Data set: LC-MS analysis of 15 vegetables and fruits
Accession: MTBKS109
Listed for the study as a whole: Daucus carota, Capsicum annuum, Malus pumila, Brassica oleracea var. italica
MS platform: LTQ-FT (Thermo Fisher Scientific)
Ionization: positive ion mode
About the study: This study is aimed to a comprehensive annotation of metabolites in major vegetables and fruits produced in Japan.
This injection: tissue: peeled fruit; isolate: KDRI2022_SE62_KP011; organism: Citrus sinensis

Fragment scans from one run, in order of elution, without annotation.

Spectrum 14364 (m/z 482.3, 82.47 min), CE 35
464.4 | 100 / 184.0 | 32

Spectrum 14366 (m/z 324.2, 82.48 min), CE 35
268.2 | 100 / 212.1 | 4

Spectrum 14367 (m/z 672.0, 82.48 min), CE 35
653.2 | 100 / 654.1 | 71 / 551.0 | 55 / 581.0 | 46 / 265.2 | 26 / 654.7 | 26 / 453.2 | 24 / 353.1 | 22 / 557.5 | 20 / 541.2 | 19 /
321.3 | 19 / 297.4 | 18 / 383.4 | 18 / 429.1 | 17 / 509.5 | 16 / 499.1 | 16 / 381.8 | 16 / 411.2 | 15 / 368.2 | 15 / 311.1 | 14 /
620.4 | 14 / 607.4 | 14 / 597.2 | 13 / 426.2 | 13 / 338.3 | 13 / 635.5 | 12 / 351.4 | 12 / 648.4 | 11

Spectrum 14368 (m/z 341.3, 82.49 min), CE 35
325.3 | 100 / 307.2 | 7 / 247.4 | 3

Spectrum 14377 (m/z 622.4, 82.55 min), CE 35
425.2 | 100 / 604.5 | 11 / 389.3 | 10 / 359.5 | 7 / 407.2 | 4 / 442.4 | 4 / 586.7 | 4 / 532.2 | 3 / 464.9 | 3 / 307.5 | 3 /
451.3 | 3 / 377.4 | 2 / 576.2 | 2 / 263.3 | 2 / 441.5 | 2 / 255.1 | 2 / 353.2 | 2 / 605.4 | 2 / 587.3 | 2 / 507.7 | 2

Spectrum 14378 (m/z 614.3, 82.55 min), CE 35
595.7 | 100 / 572.6 | 81 / 533.3 | 79 / 219.0 | 77 / 597.2 | 73 / 528.3 | 66 / 520.3 | 50 / 606.0 | 44 / 296.5 | 43 / 410.4 | 42 /
555.9 | 42 / 554.4 | 37 / 307.0 | 37 / 291.3 | 36 / 570.6 | 35 / 570.0 | 31 / 288.2 | 29 / 193.3 | 28 / 349.4 | 28 / 524.4 | 28 /
366.4 | 28 / 556.5 | 27 / 277.3 | 27 / 465.3 | 26 / 508.9 | 26 / 560.0 | 26 / 563.0 | 26 / 480.1 | 24

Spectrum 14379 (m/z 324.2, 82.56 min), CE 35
268.1 | 100 / 212.1 | 4 / 306.2 | 3

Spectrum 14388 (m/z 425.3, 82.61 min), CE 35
359.3 | 100 / 407.4 | 31 / 341.2 | 26 / 331.2 | 20 / 261.2 | 20 / 371.3 | 16 / 263.2 | 16 / 389.3 | 15 / 323.3 | 8 / 406.8 | 8 /
243.2 | 7 / 365.2 | 7 / 353.3 | 7 / 245.3 | 6 / 379.2 | 5 / 367.4 | 5 / 279.3 | 4 / 377.4 | 4 / 291.2 | 4 / 303.1 | 4 /
161.0 | 3 / 293.3 | 3 / 285.1 | 3 / 223.3 | 3 / 205.1 | 3 / 313.5 | 3 / 295.2 | 3 / 233.1 | 3

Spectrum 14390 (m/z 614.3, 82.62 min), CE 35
596.4 | 100 / 291.2 | 33 / 595.6 | 31 / 569.1 | 29 / 425.4 | 29 / 567.5 | 27 / 498.3 | 27 / 483.3 | 27 / 349.2 | 26 / 455.2 | 24 /
538.6 | 24 / 556.5 | 22 / 597.3 | 21 / 397.1 | 19 / 474.3 | 19 / 303.0 | 17 / 374.3 | 16 / 250.9 | 16 / 553.9 | 16 / 333.6 | 14 /
525.5 | 14 / 579.4 | 14 / 267.1 | 14 / 533.3 | 13 / 189.1 | 13 / 552.4 | 13 / 572.4 | 13 / 372.7 | 13

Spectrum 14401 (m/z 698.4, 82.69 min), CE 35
679.8 | 100 / 357.2 | 92 / 522.6 | 87 / 638.8 | 70 / 518.9 | 61 / 663.1 | 56 / 680.6 | 55 / 213.3 | 55 / 674.5 | 53 / 339.2 | 46 /
553.3 | 45 / 624.8 | 38 / 482.1 | 36 / 599.4 | 35 / 576.7 | 35 / 675.2 | 33 / 420.4 | 30 / 500.4 | 28 / 412.4 | 27 / 273.0 | 26 /
335.3 | 25 / 388.2 | 25 / 329.4 | 23 / 440.6 | 22 / 367.0 | 22 / 616.5 | 22 / 586.7 | 21 / 309.3 | 20

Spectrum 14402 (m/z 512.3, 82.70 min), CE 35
495.5 | 100 / 327.4 | 100 / 476.2 | 95 / 424.2 | 90 / 494.6 | 75 / 493.9 | 62 / 322.2 | 55 / 453.5 | 52 / 456.2 | 50 / 261.1 | 46 /
293.3 | 44 / 360.2 | 42 / 409.3 | 42 / 356.0 | 40 / 259.0 | 39 / 337.2 | 39 / 449.5 | 38 / 432.0 | 38 / 421.6 | 37 / 447.9 | 37 /
423.4 | 36 / 426.7 | 35 / 477.7 | 31 / 203.0 | 30 / 183.3 | 29 / 332.2 | 29 / 248.0 | 28 / 392.1 | 28

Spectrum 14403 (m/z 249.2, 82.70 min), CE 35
172.9 | 100 / 114.9 | 28 / 231.1 | 28 / 117.0 | 14 / 175.0 | 9 / 203.1 | 9 / 191.0 | 7 / 100.8 | 5 / 208.0 | 5 / 221.1 | 4 /
189.1 | 4 / 193.0 | 3 / 206.9 | 3 / 205.1 | 3 / 135.0 | 3 / 123.0 | 3 / 213.2 | 2 / 219.1 | 2 / 228.4 | 2 / 151.0 | 2 /
95.0 | 2

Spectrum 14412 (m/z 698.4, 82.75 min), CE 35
680.6 | 100 / 339.5 | 82 / 679.6 | 74 / 660.1 | 51 / 357.2 | 49 / 512.5 | 40 / 621.3 | 40 / 253.1 | 39 / 567.4 | 35 / 664.6 | 35 /
644.7 | 34 / 629.7 | 32 / 570.3 | 32 / 652.2 | 31 / 389.0 | 29 / 487.6 | 28 / 519.1 | 27 / 328.3 | 27 / 285.1 | 26 / 516.1 | 25 /
444.8 | 23 / 439.3 | 23 / 550.4 | 21 / 653.7 | 21 / 638.3 | 21 / 642.3 | 21 / 666.4 | 20 / 608.5 | 18

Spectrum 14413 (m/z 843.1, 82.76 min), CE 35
423.4 | 100 / 824.3 | 98 / 825.6 | 73 / 806.9 | 72 / 493.5 | 65 / 782.6 | 61 / 575.2 | 60 / 550.2 | 58 / 768.3 | 55 / 683.8 | 43 /
484.5 | 42 / 583.2 | 42 / 598.6 | 41 / 295.2 | 38 / 475.6 | 36 / 524.5 | 35 / 710.4 | 34 / 258.4 | 34 / 252.2 | 33 / 771.4 | 31 /
809.5 | 31 / 396.1 | 30 / 813.5 | 29 / 682.4 | 27 / 361.0 | 26 / 769.8 | 24 / 796.5 | 23 / 565.6 | 23

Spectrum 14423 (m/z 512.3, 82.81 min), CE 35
494.4 | 100 / 283.2 | 28 / 466.2 | 26 / 312.2 | 25 / 495.4 | 25 / 476.2 | 22 / 467.7 | 22 / 502.9 | 18 / 311.5 | 18 / 378.5 | 18 /
484.9 | 15 / 313.3 | 15 / 238.2 | 14 / 211.1 | 14 / 471.3 | 14 / 289.3 | 13 / 260.1 | 13 / 337.9 | 12 / 503.6 | 12 / 442.1 | 12 /
438.4 | 12 / 237.2 | 11 / 284.1 | 11 / 419.2 | 11 / 179.8 | 10 / 302.6 | 9 / 339.3 | 9 / 232.1 | 8

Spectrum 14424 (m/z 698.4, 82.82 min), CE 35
679.7 | 100 / 357.0 | 97 / 662.4 | 51 / 671.9 | 50 / 517.5 | 50 / 663.7 | 46 / 680.6 | 45 / 693.8 | 35 / 450.1 | 35 / 590.7 | 34 /
634.3 | 32 / 416.0 | 30 / 313.3 | 30 / 660.0 | 28 / 237.0 | 27 / 535.3 | 26 / 624.4 | 26 / 549.5 | 26 / 252.8 | 24 / 255.3 | 24 /
547.0 | 23 / 594.7 | 23 / 553.1 | 21 / 550.3 | 21 / 606.1 | 21 / 523.8 | 20 / 483.6 | 19 / 339.3 | 18

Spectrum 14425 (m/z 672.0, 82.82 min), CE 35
653.4 | 100 / 567.2 | 40 / 611.6 | 30 / 612.5 | 23 / 654.6 | 18 / 597.7 | 16 / 631.3 | 16 / 635.4 | 15 / 662.3 | 15 / 663.2 | 14 /
500.4 | 12 / 313.3 | 12 / 583.8 | 11 / 367.2 | 11 / 582.8 | 10 / 531.2 | 10 / 607.1 | 9 / 437.3 | 9 / 506.6 | 9 / 381.1 | 9 /
539.4 | 8 / 552.4 | 8 / 463.0 | 8 / 311.1 | 8 / 423.1 | 7 / 365.3 | 7 / 638.7 | 7 / 295.3 | 7

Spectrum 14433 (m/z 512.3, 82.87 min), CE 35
493.7 | 100 / 494.6 | 78 / 495.4 | 64 / 305.2 | 59 / 466.1 | 55 / 425.2 | 52 / 426.5 | 51 / 467.4 | 47 / 449.1 | 46 / 238.2 | 42 /
187.1 | 34 / 480.4 | 33 / 177.2 | 31 / 194.9 | 29 / 225.1 | 29 / 309.5 | 25 / 451.9 | 23 / 496.1 | 22 / 279.5 | 22 / 391.1 | 21 /
166.0 | 21 / 409.2 | 18 / 237.1 | 17 / 363.3 | 16 / 512.4 | 16 / 258.3 | 15 / 311.4 | 14 / 148.9 | 13

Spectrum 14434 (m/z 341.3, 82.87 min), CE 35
325.2 | 100 / 307.2 | 7

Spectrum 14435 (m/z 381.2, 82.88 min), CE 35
363.3 | 100 / 323.1 | 6 / 308.3 | 6 / 345.3 | 4 / 335.0 | 4 / 293.3 | 4 / 364.3 | 3 / 339.4 | 3 / 340.3 | 2

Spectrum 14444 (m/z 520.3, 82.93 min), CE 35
504.4 | 100 / 503.4 | 82 / 183.9 | 46 / 185.0 | 14 / 502.8 | 13 / 186.0 | 5

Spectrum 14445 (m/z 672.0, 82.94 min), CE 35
653.8 | 100 / 513.3 | 49 / 351.4 | 47 / 567.8 | 44 / 648.7 | 38 / 635.4 | 33 / 511.5 | 32 / 520.4 | 32 / 591.5 | 29 / 625.4 | 29 /
654.7 | 26 / 498.1 | 23 / 483.1 | 21 / 474.5 | 20 / 395.3 | 20 / 599.6 | 19 / 447.8 | 19 / 411.5 | 18 / 579.1 | 16 / 356.9 | 16 /
541.4 | 16 / 383.5 | 16 / 603.7 | 15 / 473.0 | 15 / 280.1 | 15 / 565.3 | 15 / 583.6 | 14 / 524.2 | 14

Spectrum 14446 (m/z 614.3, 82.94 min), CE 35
597.0 | 100 / 595.9 | 57 / 350.4 | 29 / 554.7 | 27 / 471.9 | 20 / 579.9 | 19 / 575.8 | 18 / 576.4 | 17 / 583.8 | 17 / 355.3 | 17 /
597.7 | 17 / 448.2 | 16 / 525.2 | 14 / 297.1 | 14 / 309.0 | 13 / 546.7 | 13 / 291.2 | 13 / 366.5 | 12 / 444.4 | 12 / 323.2 | 12 /
533.1 | 12 / 572.7 | 11 / 402.6 | 11 / 326.4 | 11 / 336.3 | 11 / 459.8 | 11 / 577.5 | 10 / 219.1 | 10

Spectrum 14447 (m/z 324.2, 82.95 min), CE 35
268.1 | 100 / 212.1 | 4

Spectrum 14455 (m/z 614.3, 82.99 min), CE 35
596.1 | 100 / 578.5 | 70 / 555.8 | 49 / 597.4 | 44 / 554.8 | 39 / 547.5 | 34 / 573.2 | 34 / 605.2 | 33 / 566.6 | 30 / 307.8 | 27 /
456.2 | 26 / 524.5 | 26 / 385.7 | 25 / 382.1 | 24 / 577.8 | 24 / 288.1 | 23 / 389.3 | 21 / 381.1 | 19 / 217.8 | 19 / 296.0 | 17 /
516.3 | 17 / 283.1 | 17 / 411.8 | 17 / 551.5 | 16 / 284.0 | 16 / 568.0 | 16 / 291.1 | 16 / 321.0 | 16

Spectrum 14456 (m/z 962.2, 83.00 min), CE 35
566.1 | 100 / 961.9 | 73 / 904.5 | 57 / 329.4 | 56 / 815.4 | 55 / 831.2 | 45 / 758.3 | 42 / 934.1 | 40 / 552.2 | 40 / 916.3 | 38 /
895.6 | 38 / 665.1 | 35 / 603.4 | 35 / 701.4 | 35 / 944.3 | 32 / 611.2 | 32 / 663.0 | 27 / 671.3 | 25 / 730.2 | 21 / 517.0 | 17 /
733.6 | 17 / 926.1 | 17 / 501.2 | 14 / 367.4 | 13 / 351.4 | 12 / 453.1 | 12 / 718.2 | 10

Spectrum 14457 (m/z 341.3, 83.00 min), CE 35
325.2 | 100 / 307.3 | 8 / 247.2 | 3

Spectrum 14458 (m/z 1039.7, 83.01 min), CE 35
520.4 | 100 / 502.4 | 39 / 623.2 | 7 / 534.5 | 5 / 981.0 | 2

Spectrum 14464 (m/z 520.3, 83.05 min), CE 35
504.4 | 100 / 503.4 | 68 / 184.0 | 37 / 185.0 | 11 / 186.1 | 6

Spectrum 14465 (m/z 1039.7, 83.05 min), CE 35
520.3 | 100 / 502.5 | 35 / 534.4 | 6 / 623.2 | 6 / 443.3 | 3
